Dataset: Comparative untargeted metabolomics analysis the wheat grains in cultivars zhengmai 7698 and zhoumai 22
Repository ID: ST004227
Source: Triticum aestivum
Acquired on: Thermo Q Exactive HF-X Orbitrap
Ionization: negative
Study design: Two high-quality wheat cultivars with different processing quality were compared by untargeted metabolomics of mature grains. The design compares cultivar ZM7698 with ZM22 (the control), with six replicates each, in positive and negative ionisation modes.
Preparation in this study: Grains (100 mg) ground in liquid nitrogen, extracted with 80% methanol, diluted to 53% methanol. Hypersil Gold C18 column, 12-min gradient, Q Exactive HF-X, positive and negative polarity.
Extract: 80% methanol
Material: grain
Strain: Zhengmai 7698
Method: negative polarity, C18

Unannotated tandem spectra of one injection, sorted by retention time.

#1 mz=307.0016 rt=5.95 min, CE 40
92.995 -> 29.1
102.956 -> 31.1
116.996 -> 13.8
132.990 -> 23.3
152.996 -> 36.9
154.992 -> 21.6
173.002 -> 46.5
182.989 -> 14.6
190.992 -> 24.8
202.995 -> 20.0
216.989 -> 40.2
218.987 -> 32.2
222.999 -> 14.6
226.992 -> 20.1
238.992 -> 23.3
239.129 -> 30.4
240.989 -> 15.0
242.989 -> 17.1
247.004 -> 18.4
266.991 -> 100.0
286.999 -> 50.6
307.006 -> 90.7

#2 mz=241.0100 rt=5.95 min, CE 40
92.994 -> 14.3
104.995 -> 14.8
111.005 -> 16.9
116.995 -> 16.1
132.990 -> 44.7
137.001 -> 7.9
152.995 -> 28.7
154.992 -> 83.2
164.998 -> 7.3
173.004 -> 23.8
173.118 -> 13.1
180.991 -> 33.7
182.986 -> 6.6
190.995 -> 7.2
192.992 -> 43.5
193.010 -> 9.3
197.118 -> 11.2
200.997 -> 43.1
220.986 -> 76.6
221.006 -> 70.4
223.027 -> 11.1
241.013 -> 100.0

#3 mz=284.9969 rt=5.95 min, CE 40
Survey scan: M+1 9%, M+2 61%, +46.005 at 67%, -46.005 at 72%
116.996 -> 9.4
128.995 -> 11.0
136.985 -> 8.0
154.992 -> 8.5
161.004 -> 9.8
166.994 -> 8.0
176.996 -> 13.7
178.992 -> 65.1
181.011 -> 9.2
194.987 -> 14.4
197.005 -> 16.9
199.002 -> 7.0
204.994 -> 9.5
216.993 -> 100.0
224.997 -> 20.1
236.997 -> 13.5
244.989 -> 82.9
245.016 -> 14.3
256.989 -> 11.5
264.996 -> 79.9
265.026 -> 9.0
268.944 -> 21.2

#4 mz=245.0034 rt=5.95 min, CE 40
128.995 -> 15.4
154.992 -> 8.8
156.990 -> 13.6
161.001 -> 4.8
164.998 -> 6.8
166.992 -> 4.9
175.002 -> 5.0
176.996 -> 25.8
178.992 -> 47.8
180.991 -> 8.2
184.987 -> 10.7
185.004 -> 17.1
194.987 -> 6.6
197.003 -> 11.0
204.969 -> 4.4
204.992 -> 100.0
205.010 -> 28.1
216.891 -> 6.8
216.989 -> 43.6
224.999 -> 67.6
225.016 -> 15.5
245.007 -> 53.7

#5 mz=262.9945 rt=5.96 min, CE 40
116.996 -> 9.7
128.995 -> 27.3
132.990 -> 8.5
156.990 -> 18.9
166.992 -> 27.1
173.002 -> 9.9
176.996 -> 9.0
178.994 -> 16.1
179.014 -> 7.5
194.987 -> 57.6
195.006 -> 7.8
199.001 -> 6.8
202.992 -> 59.0
203.011 -> 8.1
214.996 -> 24.5
216.994 -> 12.1
218.986 -> 22.8
222.983 -> 25.5
223.002 -> 75.0
242.990 -> 100.0
243.011 -> 38.4
262.997 -> 85.5

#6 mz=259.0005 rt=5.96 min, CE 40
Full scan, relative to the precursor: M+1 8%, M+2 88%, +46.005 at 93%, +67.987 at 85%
92.995 -> 12.4
102.948 -> 25.0
120.990 -> 11.5
140.995 -> 20.8
142.992 -> 10.8
146.938 -> 24.1
152.995 -> 10.6
154.992 -> 31.2
168.991 -> 11.9
171.007 -> 11.8
174.998 -> 20.5
178.993 -> 19.8
190.928 -> 13.1
190.992 -> 77.6
192.989 -> 56.4
199.002 -> 23.7
211.001 -> 29.2
218.987 -> 68.1
219.008 -> 16.2
230.989 -> 13.3
238.993 -> 93.0
259.003 -> 100.0

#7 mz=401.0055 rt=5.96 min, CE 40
116.996 -> 15.1
140.996 -> 21.5
178.994 -> 20.2
190.992 -> 46.2
197.002 -> 34.8
211.001 -> 24.2
217.010 -> 30.1
226.996 -> 16.5
228.989 -> 80.3
229.011 -> 15.9
237.016 -> 39.0
248.996 -> 30.5
256.984 -> 100.0
264.993 -> 23.7
276.990 -> 89.8
292.987 -> 16.9
296.997 -> 79.2
317.001 -> 33.5
340.992 -> 17.9
360.991 -> 34.4
380.992 -> 20.4
401.001 -> 69.2

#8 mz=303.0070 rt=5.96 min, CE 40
92.995 -> 10.9
116.995 -> 8.4
128.995 -> 8.6
166.994 -> 15.0
176.996 -> 7.3
178.992 -> 23.7
194.989 -> 15.5
199.001 -> 15.7
202.992 -> 10.2
214.993 -> 29.5
216.989 -> 43.8
219.006 -> 12.9
223.002 -> 17.4
235.002 -> 15.7
242.991 -> 15.8
243.014 -> 11.2
254.991 -> 15.4
262.998 -> 29.8
268.943 -> 23.3
282.986 -> 31.1
283.012 -> 20.3
284.975 -> 100.0

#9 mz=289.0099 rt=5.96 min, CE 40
116.995 -> 17.7
154.992 -> 15.3
164.996 -> 13.1
173.002 -> 11.9
178.992 -> 17.0
180.992 -> 13.4
182.988 -> 12.6
185.003 -> 12.6
199.000 -> 9.4
200.997 -> 28.8
202.993 -> 16.0
204.991 -> 30.6
209.005 -> 11.3
218.990 -> 9.7
221.006 -> 18.2
221.079 -> 31.0
228.989 -> 100.0
240.989 -> 55.0
245.115 -> 10.1
248.997 -> 74.1
268.988 -> 47.8
269.014 -> 25.4

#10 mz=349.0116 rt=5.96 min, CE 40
72.993 -> 26.1
128.997 -> 33.9
145.088 -> 27.9
176.997 -> 36.8
178.992 -> 50.9
185.004 -> 39.7
197.006 -> 29.7
200.999 -> 26.2
204.993 -> 28.8
205.010 -> 40.4
216.992 -> 58.2
224.999 -> 28.3
225.019 -> 36.3
240.989 -> 100.0
244.988 -> 43.3
252.993 -> 32.5
264.994 -> 37.5
268.989 -> 71.9
280.989 -> 30.4
288.996 -> 94.3
308.998 -> 53.2
328.999 -> 51.7

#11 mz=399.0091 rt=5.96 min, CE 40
140.997 -> 22.0
178.993 -> 31.4
190.994 -> 25.0
202.995 -> 20.9
206.987 -> 29.4
211.001 -> 24.4
214.994 -> 22.3
226.993 -> 33.7
228.993 -> 26.6
231.008 -> 22.3
235.001 -> 20.9
255.008 -> 22.2
290.992 -> 23.0
298.995 -> 30.7
311.061 -> 21.4
318.992 -> 21.2
338.996 -> 34.9
358.999 -> 28.7
369.061 -> 56.9
379.002 -> 32.4
384.083 -> 30.9
399.006 -> 100.0

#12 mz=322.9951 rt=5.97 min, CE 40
92.995 -> 17.7
154.992 -> 21.0
166.994 -> 15.2
178.992 -> 100.0
192.989 -> 15.0
194.989 -> 16.8
195.009 -> 13.5
198.999 -> 92.2
214.996 -> 37.4
216.989 -> 62.5
219.005 -> 89.8
235.002 -> 24.8
239.013 -> 39.4
242.991 -> 31.2
254.991 -> 18.9
262.993 -> 45.3
282.986 -> 30.1
283.009 -> 43.9
300.976 -> 12.9
302.998 -> 32.3
303.011 -> 35.9
305.176 -> 17.4

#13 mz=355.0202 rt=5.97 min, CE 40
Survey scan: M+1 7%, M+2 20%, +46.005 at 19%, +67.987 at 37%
140.995 -> 14.6
154.993 -> 15.6
178.994 -> 12.6
190.992 -> 74.0
204.989 -> 27.9
210.999 -> 100.0
218.986 -> 14.3
226.992 -> 18.0
228.988 -> 21.4
231.006 -> 99.4
240.993 -> 12.0
247.003 -> 13.1
251.013 -> 50.0
254.992 -> 15.3
266.991 -> 19.0
270.980 -> 18.0
271.019 -> 19.4
274.994 -> 29.3
294.986 -> 19.6
295.014 -> 14.4
314.997 -> 21.4
335.002 -> 29.6

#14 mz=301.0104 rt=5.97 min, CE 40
81.952 -> 14.8
116.995 -> 26.2
128.995 -> 18.2
132.990 -> 12.2
164.995 -> 17.4
166.992 -> 27.2
170.987 -> 15.3
176.996 -> 15.1
185.002 -> 12.7
194.987 -> 27.0
197.003 -> 30.2
204.989 -> 26.5
212.997 -> 21.5
214.992 -> 13.5
216.991 -> 22.3
221.005 -> 13.8
232.983 -> 69.7
240.989 -> 100.0
252.988 -> 38.8
261.001 -> 55.5
280.988 -> 58.1
281.011 -> 38.6

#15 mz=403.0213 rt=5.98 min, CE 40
92.995 -> 39.0
116.996 -> 44.6
128.997 -> 50.4
140.997 -> 40.1
170.989 -> 36.7
190.992 -> 85.7
211.001 -> 67.8
218.987 -> 72.7
226.995 -> 38.2
228.991 -> 42.0
231.008 -> 52.3
238.993 -> 100.0
254.989 -> 42.2
256.986 -> 36.4
259.001 -> 72.9
274.999 -> 53.2
278.989 -> 45.2
301.007 -> 49.4
314.992 -> 54.5
342.992 -> 58.2
362.996 -> 77.6
382.994 -> 82.0

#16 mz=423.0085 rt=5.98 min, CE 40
178.994 -> 12.4
190.994 -> 14.6
202.994 -> 18.4
211.000 -> 18.5
218.986 -> 12.2
226.995 -> 15.6
228.991 -> 16.3
231.008 -> 18.8
250.994 -> 15.6
274.997 -> 20.8
276.994 -> 12.6
278.986 -> 100.0
298.991 -> 59.3
314.989 -> 12.9
319.004 -> 27.5
342.984 -> 13.8
362.994 -> 23.0
376.279 -> 39.9
377.290 -> 34.9
383.002 -> 24.8
403.002 -> 38.1
423.012 -> 92.6

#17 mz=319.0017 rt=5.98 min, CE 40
92.995 -> 15.0
116.995 -> 32.3
154.992 -> 16.0
164.996 -> 16.4
166.992 -> 35.5
170.989 -> 26.1
182.989 -> 16.3
190.994 -> 24.0
194.987 -> 34.8
202.993 -> 28.5
204.989 -> 18.4
214.993 -> 60.4
218.990 -> 21.2
230.986 -> 26.2
232.983 -> 30.4
235.000 -> 28.9
238.993 -> 30.0
250.993 -> 33.8
259.004 -> 20.6
278.991 -> 100.0
290.991 -> 16.4
298.993 -> 74.1

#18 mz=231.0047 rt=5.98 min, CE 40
68.995 -> 19.1
92.995 -> 6.2
116.995 -> 33.1
118.992 -> 6.2
140.995 -> 29.2
142.992 -> 4.9
144.990 -> 6.1
154.994 -> 9.7
160.987 -> 4.9
161.004 -> 5.4
163.002 -> 5.7
164.996 -> 5.2
170.989 -> 7.1
171.008 -> 7.6
181.010 -> 5.6
182.990 -> 34.9
183.008 -> 7.8
190.992 -> 100.0
201.149 -> 12.4
202.996 -> 7.0
210.983 -> 22.3
211.002 -> 91.3

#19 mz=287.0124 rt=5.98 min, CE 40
116.995 -> 15.6
140.995 -> 13.2
152.996 -> 6.0
154.992 -> 20.1
170.989 -> 9.5
178.992 -> 27.0
182.989 -> 11.0
190.993 -> 14.6
199.001 -> 12.7
202.995 -> 8.8
206.990 -> 22.2
207.008 -> 6.8
216.989 -> 36.1
218.987 -> 18.8
219.102 -> 6.9
220.984 -> 6.4
226.993 -> 33.8
227.015 -> 7.1
238.993 -> 14.3
242.990 -> 6.5
247.001 -> 38.3
266.991 -> 100.0

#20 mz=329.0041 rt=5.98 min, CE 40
128.997 -> 10.6
158.038 -> 10.2
164.998 -> 9.8
178.995 -> 10.0
194.990 -> 12.1
200.999 -> 15.9
202.993 -> 20.9
214.271 -> 14.3
217.050 -> 23.9
221.006 -> 15.2
225.000 -> 11.0
228.995 -> 11.5
240.989 -> 86.6
242.991 -> 13.0
248.997 -> 22.5
252.993 -> 10.5
261.000 -> 13.4
268.989 -> 68.7
288.996 -> 68.2
300.996 -> 16.6
308.995 -> 44.3
329.001 -> 100.0

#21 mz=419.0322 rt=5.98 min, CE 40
178.994 -> 24.1
202.995 -> 21.8
214.993 -> 70.5
216.992 -> 38.2
217.039 -> 53.7
228.989 -> 52.6
234.999 -> 96.6
255.006 -> 100.0
264.994 -> 26.4
266.986 -> 63.3
275.013 -> 77.0
290.992 -> 25.9
294.986 -> 71.0
295.021 -> 50.5
298.997 -> 20.9
314.993 -> 42.0
334.998 -> 24.1
339.010 -> 29.6
373.260 -> 69.2
375.274 -> 40.0
378.990 -> 21.7
399.004 -> 29.4

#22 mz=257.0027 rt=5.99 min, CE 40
92.995 -> 6.7
140.995 -> 17.6
142.992 -> 7.7
152.997 -> 5.3
161.001 -> 8.2
166.992 -> 5.8
168.992 -> 12.0
170.989 -> 9.8
173.004 -> 5.5
176.995 -> 10.3
178.993 -> 7.0
180.991 -> 6.7
188.997 -> 21.0
190.992 -> 12.3
192.991 -> 10.3
196.986 -> 4.8
197.005 -> 12.4
209.005 -> 13.4
212.996 -> 7.5
216.989 -> 100.0
228.989 -> 20.5
236.996 -> 54.9

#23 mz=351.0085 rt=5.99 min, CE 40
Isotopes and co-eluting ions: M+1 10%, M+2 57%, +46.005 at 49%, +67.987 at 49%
140.995 -> 26.2
170.987 -> 24.2
178.992 -> 65.3
187.017 -> 17.1
197.002 -> 19.6
198.999 -> 38.2
206.987 -> 56.9
214.992 -> 21.7
216.989 -> 31.3
226.993 -> 78.3
242.991 -> 16.0
244.983 -> 28.9
247.000 -> 100.0
250.993 -> 15.2
262.993 -> 21.4
267.011 -> 35.7
271.004 -> 17.7
287.013 -> 18.3
290.992 -> 52.9
302.992 -> 15.5
310.995 -> 35.7
331.002 -> 37.4

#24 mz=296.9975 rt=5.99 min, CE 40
68.995 -> 40.5
112.985 -> 48.3
116.995 -> 11.0
128.997 -> 7.3
132.990 -> 7.6
140.994 -> 15.6
173.003 -> 7.3
178.992 -> 8.8
188.999 -> 14.3
190.992 -> 20.0
193.010 -> 7.7
209.005 -> 13.7
215.238 -> 20.9
216.994 -> 14.9
226.994 -> 7.8
228.989 -> 64.0
237.001 -> 16.4
248.996 -> 23.9
256.988 -> 77.6
257.013 -> 8.2
276.995 -> 59.7
297.002 -> 100.0

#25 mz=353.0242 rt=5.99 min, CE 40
116.995 -> 36.7
128.996 -> 35.7
140.995 -> 35.9
161.001 -> 32.1
178.994 -> 44.3
188.997 -> 46.2
204.990 -> 30.5
209.003 -> 50.9
216.992 -> 34.6
225.000 -> 27.5
228.988 -> 100.0
229.015 -> 34.5
248.995 -> 85.2
252.995 -> 25.1
264.988 -> 60.4
266.991 -> 39.2
269.004 -> 33.1
273.002 -> 29.1
292.990 -> 59.6
312.997 -> 60.5
332.997 -> 64.2
353.026 -> 98.9

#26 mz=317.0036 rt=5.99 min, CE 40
112.984 -> 100.0
180.973 -> 12.3
190.992 -> 5.5
228.989 -> 10.3
256.982 -> 16.4
276.994 -> 11.1
296.996 -> 10.2

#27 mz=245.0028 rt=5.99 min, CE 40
116.994 -> 4.0
118.993 -> 4.3
128.995 -> 16.7
140.995 -> 4.8
154.992 -> 6.7
156.990 -> 15.3
161.004 -> 4.9
164.995 -> 6.7
176.996 -> 22.1
178.992 -> 41.4
180.991 -> 5.9
184.987 -> 7.7
185.004 -> 16.8
194.988 -> 7.7
197.003 -> 9.0
204.992 -> 100.0
205.010 -> 25.8
216.989 -> 41.3
224.995 -> 64.6
225.015 -> 14.3

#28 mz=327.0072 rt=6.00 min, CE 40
92.995 -> 14.2
96.959 -> 25.6
102.948 -> 39.9
116.995 -> 14.8
146.938 -> 37.3
152.998 -> 12.0
174.999 -> 16.3
190.928 -> 32.2
190.993 -> 29.8
202.995 -> 15.4
216.989 -> 25.8
218.987 -> 38.5
226.996 -> 15.4
238.993 -> 33.6
240.989 -> 25.1
242.986 -> 100.0
247.006 -> 20.9
259.002 -> 18.1
266.992 -> 68.4
278.991 -> 20.0
287.000 -> 41.7
306.989 -> 47.7

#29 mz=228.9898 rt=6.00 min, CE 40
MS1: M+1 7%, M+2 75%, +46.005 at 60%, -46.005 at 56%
68.994 -> 2.3
92.995 -> 24.1
108.989 -> 5.3
116.995 -> 4.7
118.991 -> 3.9
132.990 -> 1.4
140.995 -> 14.3
142.992 -> 14.9
152.997 -> 1.8
159.007 -> 2.4
161.001 -> 19.4
164.998 -> 1.5
168.992 -> 6.5
169.010 -> 1.6
178.992 -> 12.6
180.991 -> 10.2
181.010 -> 10.3
188.996 -> 28.2
200.999 -> 2.2
208.985 -> 17.9
209.005 -> 31.2
228.992 -> 100.0

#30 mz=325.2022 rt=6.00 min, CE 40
68.995 -> 29.4
92.995 -> 21.5
112.984 -> 40.5
128.996 -> 49.0
140.995 -> 21.7
146.986 -> 25.8
170.987 -> 38.1
190.992 -> 35.2
192.992 -> 25.4
216.993 -> 34.6
217.151 -> 31.6
228.989 -> 40.9
240.988 -> 25.1
244.988 -> 24.0
256.988 -> 55.6
264.994 -> 86.7
276.995 -> 24.9
284.987 -> 35.7
285.003 -> 39.9
289.181 -> 29.2
304.992 -> 66.0
325.203 -> 100.0

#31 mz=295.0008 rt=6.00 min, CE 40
92.995 -> 12.6
96.959 -> 33.3
130.983 -> 13.6
140.995 -> 26.1
146.987 -> 13.8
158.977 -> 26.6
178.992 -> 47.6
190.994 -> 13.9
206.989 -> 44.2
214.993 -> 34.8
226.993 -> 41.6
228.989 -> 24.5
230.986 -> 56.3
234.983 -> 20.6
235.005 -> 36.7
247.001 -> 16.1
254.990 -> 99.1
255.018 -> 22.8
266.986 -> 33.8
274.998 -> 77.3
275.022 -> 13.5
295.005 -> 100.0

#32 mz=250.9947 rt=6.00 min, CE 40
109.029 -> 9.0
116.995 -> 40.2
122.036 -> 14.1
140.995 -> 28.4
154.994 -> 13.0
164.996 -> 12.9
166.994 -> 8.8
171.006 -> 9.1
179.107 -> 22.1
182.989 -> 43.6
183.007 -> 15.9
190.992 -> 77.5
191.012 -> 9.9
202.992 -> 58.1
207.102 -> 36.7
210.982 -> 23.3
211.001 -> 94.0
214.241 -> 21.7
223.000 -> 15.5
230.989 -> 46.1
231.008 -> 86.6
250.997 -> 100.0

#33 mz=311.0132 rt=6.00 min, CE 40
92.994 -> 9.5
118.965 -> 6.6
146.960 -> 52.7
162.998 -> 8.2
166.994 -> 6.5
174.955 -> 100.0
176.997 -> 7.5
178.993 -> 9.4
194.989 -> 8.6
202.992 -> 21.1
204.991 -> 7.3
215.216 -> 14.6
223.001 -> 14.7
230.986 -> 13.7
240.988 -> 9.0
242.943 -> 7.1
242.990 -> 6.6
250.994 -> 30.5
262.998 -> 6.5
271.004 -> 21.3
290.991 -> 29.1
291.020 -> 9.0

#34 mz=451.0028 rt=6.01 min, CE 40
116.995 -> 20.6
190.994 -> 27.5
214.135 -> 49.1
214.174 -> 65.5
226.995 -> 36.2
238.994 -> 26.0
240.988 -> 60.4
247.000 -> 71.5
256.987 -> 23.3
259.002 -> 23.0
267.008 -> 53.0
278.989 -> 39.9
287.016 -> 32.4
306.985 -> 100.0
307.020 -> 38.3
326.993 -> 44.7
342.985 -> 19.4
347.000 -> 39.5
390.995 -> 29.8
410.995 -> 29.5
431.010 -> 23.4
451.005 -> 92.8

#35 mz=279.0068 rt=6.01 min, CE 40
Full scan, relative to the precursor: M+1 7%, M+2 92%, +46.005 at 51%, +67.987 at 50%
68.995 -> 17.8
92.995 -> 22.2
112.985 -> 21.6
116.995 -> 31.6
130.992 -> 41.2
132.990 -> 37.5
140.995 -> 12.5
142.992 -> 14.0
145.007 -> 28.6
182.987 -> 18.6
190.992 -> 63.2
192.989 -> 19.6
202.992 -> 15.0
209.004 -> 22.3
211.000 -> 31.7
214.773 -> 26.1
218.987 -> 67.3
230.990 -> 24.7
231.012 -> 19.8
238.993 -> 100.0
250.993 -> 19.3
259.002 -> 83.6

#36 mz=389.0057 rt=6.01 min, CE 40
73.029 -> 17.4
92.995 -> 18.4
128.996 -> 20.2
152.996 -> 25.1
154.994 -> 19.6
178.992 -> 25.6
194.990 -> 19.8
214.995 -> 19.3
216.989 -> 43.8
217.144 -> 26.6
244.987 -> 20.5
252.993 -> 26.5
264.993 -> 29.5
280.989 -> 25.3
285.002 -> 23.9
300.996 -> 35.5
308.984 -> 18.1
328.993 -> 26.5
329.237 -> 19.0
349.000 -> 33.6
369.003 -> 43.4
389.005 -> 100.0

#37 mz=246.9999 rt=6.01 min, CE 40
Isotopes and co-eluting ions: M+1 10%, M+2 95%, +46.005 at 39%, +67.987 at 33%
68.995 -> 3.1
78.958 -> 3.0
92.995 -> 3.1
108.991 -> 2.3
116.995 -> 2.9
118.992 -> 3.5
128.995 -> 6.8
130.992 -> 3.9
140.995 -> 18.8
154.993 -> 2.4
156.990 -> 2.8
159.007 -> 3.3
161.003 -> 3.1
176.997 -> 9.7
178.992 -> 52.1
180.989 -> 3.1
187.002 -> 3.6
198.999 -> 25.3
206.987 -> 39.4
207.008 -> 7.0
226.993 -> 52.0
247.000 -> 100.0

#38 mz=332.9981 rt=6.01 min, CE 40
140.995 -> 45.8
161.001 -> 28.5
178.995 -> 61.4
181.011 -> 32.9
188.996 -> 65.6
206.988 -> 35.1
209.003 -> 76.0
216.082 -> 63.4
216.989 -> 66.6
224.997 -> 33.2
226.993 -> 31.8
228.991 -> 31.0
229.011 -> 72.7
244.988 -> 62.6
252.994 -> 89.1
264.994 -> 93.1
266.991 -> 37.2
273.002 -> 77.4
284.998 -> 27.4
292.990 -> 100.0
293.018 -> 42.4
313.000 -> 90.1

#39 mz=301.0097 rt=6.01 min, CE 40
116.995 -> 26.7
128.995 -> 15.8
132.990 -> 17.3
164.996 -> 14.9
166.992 -> 24.2
176.996 -> 11.3
185.002 -> 11.7
194.987 -> 24.6
197.003 -> 19.6
204.989 -> 22.0
212.997 -> 15.7
214.994 -> 13.9
216.992 -> 21.4
221.006 -> 11.5
232.983 -> 56.5
233.006 -> 12.8
236.995 -> 11.0
240.989 -> 100.0
252.989 -> 36.9
261.000 -> 64.9
280.988 -> 70.6
281.011 -> 43.3

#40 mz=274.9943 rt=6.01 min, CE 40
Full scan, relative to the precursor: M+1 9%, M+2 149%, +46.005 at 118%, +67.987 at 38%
68.995 -> 11.0
92.995 -> 30.2
128.996 -> 6.0
140.995 -> 18.4
142.991 -> 10.7
158.989 -> 15.4
166.994 -> 7.3
178.992 -> 22.7
190.995 -> 7.3
194.989 -> 10.3
195.008 -> 5.6
204.991 -> 5.8
206.987 -> 29.6
207.007 -> 5.7
208.986 -> 9.9
214.992 -> 37.2
215.013 -> 7.2
226.993 -> 21.4
234.983 -> 11.7
235.004 -> 32.1
254.990 -> 100.0
255.020 -> 12.7

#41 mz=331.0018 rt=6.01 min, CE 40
116.996 -> 12.8
178.992 -> 37.3
194.989 -> 15.2
202.993 -> 25.9
206.989 -> 17.7
214.993 -> 20.9
215.062 -> 14.5
215.089 -> 18.9
216.989 -> 21.7
223.000 -> 20.9
226.992 -> 23.6
230.986 -> 15.6
240.989 -> 21.0
242.991 -> 21.3
244.987 -> 13.7
247.000 -> 25.5
250.993 -> 29.9
262.998 -> 20.5
271.003 -> 26.9
290.992 -> 85.2
310.998 -> 51.7
331.002 -> 100.0

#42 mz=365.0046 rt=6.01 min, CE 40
173.001 -> 16.7
190.994 -> 18.0
200.997 -> 27.1
216.992 -> 12.2
218.987 -> 16.5
221.003 -> 34.0
228.992 -> 18.2
238.993 -> 14.2
240.991 -> 18.8
241.013 -> 22.3
256.988 -> 29.2
261.023 -> 16.8
264.995 -> 21.0
276.994 -> 22.5
278.985 -> 17.4
284.984 -> 19.5
285.005 -> 11.6
297.000 -> 11.1
304.991 -> 30.2
324.998 -> 33.3
345.000 -> 40.9
365.003 -> 100.0

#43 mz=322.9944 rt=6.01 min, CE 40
92.994 -> 23.7
130.992 -> 32.8
154.992 -> 25.5
166.994 -> 17.9
178.992 -> 100.0
192.990 -> 29.1
198.998 -> 94.9
214.992 -> 49.6
216.989 -> 81.3
219.006 -> 80.3
226.992 -> 15.7
235.001 -> 38.7
239.014 -> 38.5
242.991 -> 40.1
254.991 -> 25.0
262.993 -> 71.2
274.998 -> 16.3
282.985 -> 35.6
283.009 -> 55.4
302.994 -> 60.1
303.016 -> 42.9
305.176 -> 35.8

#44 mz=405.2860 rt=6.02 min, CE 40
92.995 -> 6.3
190.995 -> 7.5
202.995 -> 5.3
212.997 -> 5.7
231.010 -> 5.8
233.006 -> 6.8
238.996 -> 5.5
240.989 -> 100.0
252.992 -> 5.9
254.991 -> 8.0
260.996 -> 61.9
276.993 -> 7.2
278.990 -> 6.4
281.003 -> 48.9
297.000 -> 5.3
301.012 -> 25.1
304.991 -> 9.1
321.018 -> 5.3
324.991 -> 18.3
344.996 -> 14.7
365.001 -> 13.6
385.003 -> 14.9

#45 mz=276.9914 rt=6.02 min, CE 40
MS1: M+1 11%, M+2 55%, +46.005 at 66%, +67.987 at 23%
92.995 -> 11.0
140.995 -> 24.2
161.003 -> 9.9
168.992 -> 8.5
178.994 -> 10.8
188.996 -> 24.1
190.992 -> 19.5
192.989 -> 74.7
197.004 -> 9.1
206.990 -> 8.4
209.003 -> 21.9
209.079 -> 13.1
212.995 -> 13.1
216.993 -> 50.0
217.011 -> 11.8
228.989 -> 48.3
236.996 -> 48.4
248.997 -> 8.5
256.988 -> 73.3
257.015 -> 19.5
262.084 -> 10.6
276.994 -> 100.0

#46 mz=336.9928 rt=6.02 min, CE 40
116.995 -> 49.0
154.992 -> 33.9
166.992 -> 48.2
173.001 -> 50.8
190.995 -> 33.2
193.008 -> 63.0
204.989 -> 65.4
213.015 -> 54.9
216.840 -> 37.6
228.993 -> 64.0
232.983 -> 99.4
240.988 -> 50.6
248.997 -> 41.0
252.994 -> 59.2
256.988 -> 88.3
257.016 -> 29.2
268.989 -> 67.0
273.001 -> 34.1
276.995 -> 81.8
288.996 -> 30.7
296.999 -> 70.5
316.993 -> 100.0

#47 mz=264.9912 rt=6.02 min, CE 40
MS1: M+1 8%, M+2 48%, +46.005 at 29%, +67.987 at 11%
68.995 -> 47.3
96.959 -> 6.7
112.984 -> 73.3
116.996 -> 5.3
128.995 -> 10.4
130.992 -> 4.9
156.990 -> 4.8
161.003 -> 3.7
166.992 -> 5.1
176.996 -> 13.0
178.992 -> 37.6
184.987 -> 4.9
194.988 -> 8.3
197.002 -> 10.7
204.990 -> 10.3
205.011 -> 5.7
215.968 -> 7.7
216.989 -> 69.2
224.996 -> 16.2
244.987 -> 57.8
245.015 -> 9.1
264.994 -> 100.0

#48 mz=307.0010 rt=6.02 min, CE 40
92.995 -> 11.4
102.956 -> 22.3
116.995 -> 9.9
131.070 -> 14.3
134.036 -> 72.5
152.996 -> 16.0
154.992 -> 9.9
160.016 -> 34.2
173.002 -> 19.8
175.039 -> 86.1
178.994 -> 8.6
190.993 -> 18.9
193.050 -> 66.6
202.995 -> 9.5
216.989 -> 51.6
218.987 -> 23.4
226.992 -> 21.7
238.992 -> 17.4
240.989 -> 12.7
247.003 -> 21.2
266.991 -> 100.0
286.999 -> 43.1

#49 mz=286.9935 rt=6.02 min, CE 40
116.995 -> 11.4
140.995 -> 13.5
152.996 -> 5.6
154.991 -> 12.2
170.989 -> 8.0
176.996 -> 5.3
178.992 -> 22.8
182.989 -> 6.0
190.992 -> 12.3
192.989 -> 5.8
199.002 -> 10.8
202.993 -> 7.5
206.990 -> 20.0
216.989 -> 33.9
218.987 -> 17.8
220.983 -> 8.4
226.993 -> 38.1
238.997 -> 10.7
247.001 -> 32.4
266.991 -> 100.0
267.024 -> 8.4
286.998 -> 63.7

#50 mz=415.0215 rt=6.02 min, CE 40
92.996 -> 21.3
116.996 -> 17.9
128.997 -> 18.0
164.997 -> 17.6
178.995 -> 22.1
200.999 -> 18.4
202.992 -> 82.7
222.999 -> 72.8
228.993 -> 17.7
230.986 -> 45.0
240.993 -> 31.1
243.009 -> 25.2
250.994 -> 100.0
266.991 -> 28.5
268.990 -> 22.0
271.001 -> 80.2
291.012 -> 63.0
311.016 -> 47.3
331.025 -> 27.4
354.996 -> 35.2
374.998 -> 34.9
395.006 -> 38.6

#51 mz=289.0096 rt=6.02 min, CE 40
116.995 -> 12.3
152.995 -> 8.6
154.992 -> 16.2
173.002 -> 10.5
178.992 -> 17.1
180.992 -> 10.9
182.990 -> 10.3
197.118 -> 10.5
200.997 -> 24.5
202.992 -> 17.0
204.992 -> 24.3
209.003 -> 16.6
215.128 -> 19.4
218.987 -> 8.5
221.004 -> 17.7
224.996 -> 8.6
228.989 -> 100.0
240.989 -> 56.4
245.118 -> 9.1
248.997 -> 83.7
268.987 -> 33.3
269.012 -> 41.3

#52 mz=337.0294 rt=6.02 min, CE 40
116.995 -> 52.5
140.995 -> 27.0
154.992 -> 31.0
166.993 -> 45.2
173.002 -> 42.1
190.995 -> 32.8
193.008 -> 54.5
202.993 -> 34.5
204.989 -> 71.8
213.015 -> 47.8
215.956 -> 34.5
228.988 -> 71.4
232.983 -> 100.0
240.989 -> 56.8
248.998 -> 34.6
252.994 -> 57.7
256.987 -> 65.3
268.988 -> 53.7
272.995 -> 27.4
276.995 -> 76.2
296.997 -> 77.1
316.992 -> 88.3

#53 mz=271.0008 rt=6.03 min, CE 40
108.989 -> 16.3
116.995 -> 26.3
118.995 -> 10.1
154.992 -> 27.4
164.995 -> 17.7
166.994 -> 22.9
182.989 -> 18.9
183.008 -> 17.5
186.999 -> 44.0
190.992 -> 28.1
202.992 -> 69.9
203.012 -> 12.1
204.989 -> 100.0
207.006 -> 13.7
211.001 -> 42.3
223.000 -> 43.8
228.102 -> 11.2
230.990 -> 49.1
231.009 -> 37.3
250.992 -> 74.9
251.025 -> 11.4
253.098 -> 11.9

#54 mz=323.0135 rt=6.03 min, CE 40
92.995 -> 22.4
130.992 -> 34.6
154.992 -> 22.8
166.992 -> 20.5
176.996 -> 19.8
178.992 -> 100.0
192.989 -> 26.7
194.990 -> 21.1
198.999 -> 89.7
214.992 -> 58.1
216.989 -> 92.2
219.005 -> 77.0
235.001 -> 49.4
239.014 -> 39.3
242.991 -> 41.5
254.991 -> 20.6
262.994 -> 74.8
282.986 -> 48.7
283.009 -> 61.4
302.994 -> 68.0
303.016 -> 45.3
305.176 -> 31.3

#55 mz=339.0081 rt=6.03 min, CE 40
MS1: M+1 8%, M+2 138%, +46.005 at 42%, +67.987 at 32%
92.995 -> 17.4
94.994 -> 17.8
102.999 -> 16.2
116.995 -> 26.8
164.996 -> 23.2
166.994 -> 25.0
185.002 -> 19.0
186.999 -> 23.4
194.989 -> 18.5
202.993 -> 22.5
204.991 -> 20.0
214.993 -> 22.9
230.986 -> 24.5
232.987 -> 16.4
238.993 -> 16.3
248.996 -> 20.2
250.993 -> 34.0
278.992 -> 81.2
290.992 -> 33.1
298.993 -> 62.8
319.001 -> 45.1
339.009 -> 100.0

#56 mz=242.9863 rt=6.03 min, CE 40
92.995 -> 10.0
116.995 -> 5.3
118.965 -> 6.1
128.995 -> 6.2
146.960 -> 29.3
154.992 -> 1.9
156.989 -> 3.0
166.992 -> 7.0
174.955 -> 40.6
182.989 -> 3.8
183.008 -> 3.0
194.987 -> 10.9
195.007 -> 1.9
202.993 -> 19.3
203.013 -> 3.4
214.996 -> 2.9
215.159 -> 3.9
222.983 -> 5.7
223.002 -> 17.4
223.021 -> 2.8
242.985 -> 100.0

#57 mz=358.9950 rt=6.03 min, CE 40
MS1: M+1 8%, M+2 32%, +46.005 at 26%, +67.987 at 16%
92.994 -> 12.8
202.995 -> 14.2
204.991 -> 11.3
215.015 -> 7.2
215.182 -> 27.9
223.095 -> 21.9
230.986 -> 12.6
240.993 -> 10.0
250.997 -> 16.2
252.990 -> 11.9
254.986 -> 100.0
268.946 -> 8.6
271.003 -> 9.6
274.993 -> 34.0
278.991 -> 30.2
290.991 -> 28.3
291.087 -> 8.3
298.999 -> 27.6
300.989 -> 8.6
318.989 -> 30.5
338.995 -> 30.2
342.962 -> 22.0

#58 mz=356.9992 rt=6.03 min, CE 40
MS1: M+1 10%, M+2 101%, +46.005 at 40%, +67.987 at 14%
92.995 -> 20.2
94.994 -> 28.1
116.995 -> 17.1
120.990 -> 18.3
128.996 -> 15.8
140.996 -> 15.6
144.991 -> 17.5
154.992 -> 14.7
161.002 -> 24.2
202.995 -> 13.0
204.989 -> 25.3
232.987 -> 22.9
240.989 -> 26.6
252.993 -> 17.1
266.987 -> 14.7
268.989 -> 27.4
276.995 -> 15.7
288.996 -> 13.5
296.994 -> 16.3
316.992 -> 34.5
337.000 -> 42.1
356.997 -> 100.0

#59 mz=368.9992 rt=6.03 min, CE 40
108.021 -> 20.5
178.992 -> 60.3
185.002 -> 36.1
205.008 -> 56.2
214.992 -> 23.4
216.989 -> 98.5
225.015 -> 41.3
240.989 -> 33.2
244.984 -> 89.3
245.023 -> 33.3
252.993 -> 26.1
264.990 -> 100.0
268.988 -> 27.4
280.989 -> 27.9
284.997 -> 50.5
288.994 -> 27.3
299.093 -> 21.8
305.003 -> 22.4
308.993 -> 24.7
328.992 -> 51.9
348.998 -> 51.3
368.997 -> 84.8

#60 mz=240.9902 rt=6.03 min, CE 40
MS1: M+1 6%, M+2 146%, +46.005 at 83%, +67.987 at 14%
92.995 -> 5.3
104.954 -> 3.0
104.995 -> 6.7
110.975 -> 3.2
116.995 -> 4.1
132.990 -> 7.7
142.992 -> 4.0
152.997 -> 10.9
154.992 -> 54.6
157.010 -> 3.0
164.996 -> 3.4
170.989 -> 3.0
173.001 -> 11.7
180.991 -> 13.3
190.995 -> 5.7
192.989 -> 22.4
193.010 -> 4.6
200.997 -> 20.7
220.987 -> 50.6
221.006 -> 25.6
223.028 -> 8.6
240.993 -> 100.0

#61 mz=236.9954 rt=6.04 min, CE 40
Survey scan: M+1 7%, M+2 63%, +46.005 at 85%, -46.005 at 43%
149.096 -> 10.5
166.992 -> 5.4
170.987 -> 6.7
176.996 -> 9.1
188.997 -> 6.8
197.003 -> 12.2
216.989 -> 100.0
236.997 -> 87.2

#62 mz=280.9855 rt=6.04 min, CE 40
116.995 -> 12.4
128.997 -> 6.3
164.996 -> 5.5
166.992 -> 14.5
173.004 -> 5.9
176.996 -> 5.3
194.987 -> 13.0
197.003 -> 4.9
200.997 -> 10.6
204.989 -> 13.6
212.996 -> 8.1
213.895 -> 14.9
214.993 -> 6.1
216.992 -> 7.2
219.175 -> 10.7
221.004 -> 10.4
232.987 -> 17.9
233.010 -> 6.3
240.989 -> 100.0
252.993 -> 5.4
260.999 -> 47.3
263.166 -> 7.7

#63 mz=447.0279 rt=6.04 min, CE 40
116.996 -> 9.5
146.961 -> 41.1
174.955 -> 100.0
206.988 -> 8.0
214.992 -> 24.4
215.036 -> 13.1
215.063 -> 37.0
228.992 -> 10.4
234.999 -> 18.8
242.944 -> 53.2
242.990 -> 11.5
255.008 -> 13.5
262.993 -> 24.0
283.002 -> 36.5
300.986 -> 14.7
303.009 -> 22.6
323.017 -> 21.9
340.988 -> 8.0
343.024 -> 11.0
387.004 -> 13.8
407.005 -> 13.2
427.007 -> 12.9
